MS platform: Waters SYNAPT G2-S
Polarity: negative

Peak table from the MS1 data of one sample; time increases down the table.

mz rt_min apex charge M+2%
210.882 0.81 2.9e2 - -
212.881 0.81 2.2e2 - -
337.165 0.81 1.8e2 - -
354.204 0.86 3.0e2 - -
258.053 0.86 2.6e2 - -
275.168 0.86 2.4e2 - -
225.150 0.86 2.1e2 - -
441.254 0.91 5.7e2 - -
962.647 0.91 3.8e2 - -
315.255 0.91 3.3e2 - -
317.212 0.91 3.2e2 - -
239.032 0.91 2.3e2 - -
154.062 0.91 2.3e2 - -
338.124 0.96 2.2e2 - -
568.269 1.04 6.0e2 - -
279.234 1.04 4.6e2 - -
323.126 1.04 2.8e2 - -
166.955 1.04 2.7e2 - -
319.228 1.04 2.6e2 - -
275.089 1.04 2.2e2 - -
209.092 1.04 2.1e2 - -
194.905 1.04 1.6e2 - -
338.209 1.09 2.8e2 - -
220.025 1.09 2.1e2 - -
157.931 1.09 1.7e2 - -
431.141 1.14 6.7e2 - -
256.863 1.14 2.9e2 - -
353.164 1.14 1.8e2 - -
341.179 1.14 1.6e2 - -
410.162 1.19 3.0e2 - -
124.040 1.19 1.9e2 - -
210.884 1.24 2.0e2 - -
738.485 1.24 1.8e2 - -
310.930 1.24 1.6e2 - -
395.247 1.29 5.8e2 - -
942.646 1.29 3.5e2 - -
1017.665 1.29 2.9e2 - -
201.038 1.29 2.5e2 - -
210.042 1.29 2.4e2 - -
223.135 1.29 2.3e2 - -
222.041 1.29 2.2e2 - -
742.500 1.29 1.8e2 - -
295.121 1.29 1.7e2 - -
297.023 1.29 1.7e2 - -
280.156 1.29 1.6e2 - -
393.232 1.29 1.5e2 - -
387.287 1.34 2.6e2 - -
565.323 1.34 2.4e2 - -
239.093 1.34 2.4e2 - -
153.973 1.34 2.3e2 - -
315.184 1.34 2.1e2 - -
380.274 1.34 1.9e2 - -
134.047 1.34 1.8e2 - -
449.294 1.34 1.6e2 - -
285.171 1.34 1.4e2 - -
601.327 1.39 4.6e2 - -
282.252 1.39 2.3e2 - -
279.126 1.39 2.3e2 - -
331.126 1.39 2.3e2 - -
283.969 1.39 2.0e2 - -
617.358 1.39 1.9e2 - -
316.738 1.39 1.9e2 - -
353.167 1.39 1.8e2 - -
485.348 1.39 1.5e2 - -
272.231 1.44 2.0e2 - -
152.035 1.44 2.0e2 - -
208.988 1.44 1.9e2 - -
195.031 1.44 1.4e2 - -
67.030 1.52 2.3e2 - -
261.038 1.52 2.0e2 - -
1032.581 1.52 1.5e2 - -
299.151 1.52 1.5e2 - -
524.301 1.57 3.1e2 - -
274.982 1.57 2.4e2 - -
162.893 1.57 2.4e2 - -
471.333 1.57 2.2e2 - -
187.041 1.57 1.9e2 - -
290.142 1.57 1.8e2 - -
316.741 1.57 1.7e2 - -
365.160 1.57 1.4e2 - -
212.980 1.62 2.3e2 - -
173.118 1.62 1.8e2 - -
379.181 1.67 2.0e2 - -
254.042 1.67 1.9e2 - -
545.316 1.67 1.6e2 - -
443.301 1.67 1.4e2 - -
1064.664 1.72 2.6e2 - -
215.165 1.72 2.1e2 - -
211.134 1.72 2.0e2 - -
413.236 1.72 1.6e2 - -
510.313 1.77 2.7e2 - -
432.198 1.77 2.5e2 - -
208.026 1.77 2.5e2 - -
100.926 1.77 2.4e2 - -
166.956 1.77 2.2e2 - -
228.798 1.77 2.1e2 - -
396.148 1.77 1.5e2 - -
223.030 1.82 4.6e2 - -
737.487 1.82 4.4e2 - -
361.165 1.82 2.5e2 - -
228.160 1.82 2.5e2 - -
491.356 1.82 2.4e2 - -
469.287 1.82 2.4e2 - -
488.307 1.82 2.0e2 - -
345.136 1.82 1.9e2 - -
265.110 1.82 1.6e2 - -
554.264 1.87 3.2e2 - -
102.956 1.87 2.2e2 - -
477.326 1.87 2.0e2 - -
277.181 1.87 1.8e2 - -
197.023 1.87 1.8e2 - -
341.161 1.87 1.7e2 - -
251.058 1.87 1.4e2 - -
354.150 1.92 3.6e2 - -
963.649 1.92 2.8e2 - -
792.501 1.92 2.7e2 - -
1063.663 1.92 2.4e2 - -
134.047 1.92 2.3e2 - -
369.173 1.92 2.2e2 - -
357.158 1.92 2.2e2 - -
323.154 1.92 1.8e2 - -
212.911 1.92 1.6e2 - -
316.948 2.00 2.6e2 - -
267.156 2.00 2.6e2 - -
101.981 2.00 2.6e2 - -
269.176 2.00 2.2e2 - -
214.018 2.00 2.0e2 - -
255.161 2.00 1.7e2 - -
187.134 2.00 1.6e2 - -
469.160 2.05 3.2e2 - -
398.232 2.05 3.1e2 - -
310.147 2.05 2.4e2 - -
281.105 2.05 2.1e2 - -
666.061 2.05 2.0e2 - -
545.325 2.05 1.4e2 - -
185.082 2.10 2.8e2 - -
788.983 2.10 2.2e2 - -
206.010 2.10 2.0e2 - -
415.320 2.10 1.6e2 - -
249.033 2.10 1.6e2 - -
253.082 2.10 1.6e2 - -
350.125 2.10 1.5e2 - -
253.182 2.10 1.5e2 - -
222.088 2.10 1.5e2 - -
377.163 2.15 2.8e2 - -
295.156 2.15 2.2e2 - -
131.012 2.15 2.0e2 - -
817.514 2.15 1.4e2 - -
275.090 2.20 2.5e2 - -
283.969 2.20 2.0e2 - -
166.033 2.20 1.8e2 - -
295.135 2.20 1.7e2 - -
278.140 2.20 1.5e2 - -
329.234 2.20 1.4e2 - -
167.035 2.20 1.4e2 - -
393.232 2.25 2.6e2 - -
395.172 2.25 2.5e2 - -
613.397 2.25 2.4e2 - -
194.906 2.25 1.9e2 - -
529.306 2.25 1.9e2 - -
345.192 2.25 1.5e2 - -
355.212 2.25 1.5e2 - -
295.176 2.30 2.5e2 - -
176.962 2.30 2.1e2 - -
365.160 2.30 1.8e2 - -
367.178 2.30 1.6e2 - -
378.918 2.30 1.4e2 - -
225.078 2.35 2.1e2 - -
199.026 2.40 2.6e2 - -
169.087 2.40 2.5e2 - -
627.413 2.40 1.9e2 - -
124.040 2.40 1.9e2 - -
303.234 2.48 5.5e2 - -
212.980 2.48 1.6e2 - -
942.653 2.53 2.9e2 - -
157.012 2.53 2.3e2 - -
249.979 2.53 1.8e2 - -
239.031 2.53 1.7e2 - -
102.956 2.58 2.2e2 - -
350.128 2.58 2.0e2 - -
377.162 2.58 1.7e2 - -
469.156 2.63 2.6e2 - -
455.252 2.63 2.4e2 - -
367.217 2.63 2.2e2 - -
145.051 2.63 1.8e2 - -
321.173 2.63 1.7e2 - -
209.049 2.63 1.7e2 - -
384.161 2.68 6.4e2 - -
353.164 2.68 4.3e2 - -
323.222 2.68 4.3e2 - -
554.264 2.68 4.0e2 - -
281.141 2.68 2.7e2 - -
374.134 2.68 2.6e2 - -
209.095 2.68 2.6e2 - -
432.198 2.68 2.5e2 - -
298.131 2.68 2.4e2 - -
368.239 2.68 2.4e2 - -
186.113 2.68 2.4e2 - -
251.131 2.68 2.2e2 - -
295.182 2.68 2.2e2 - -
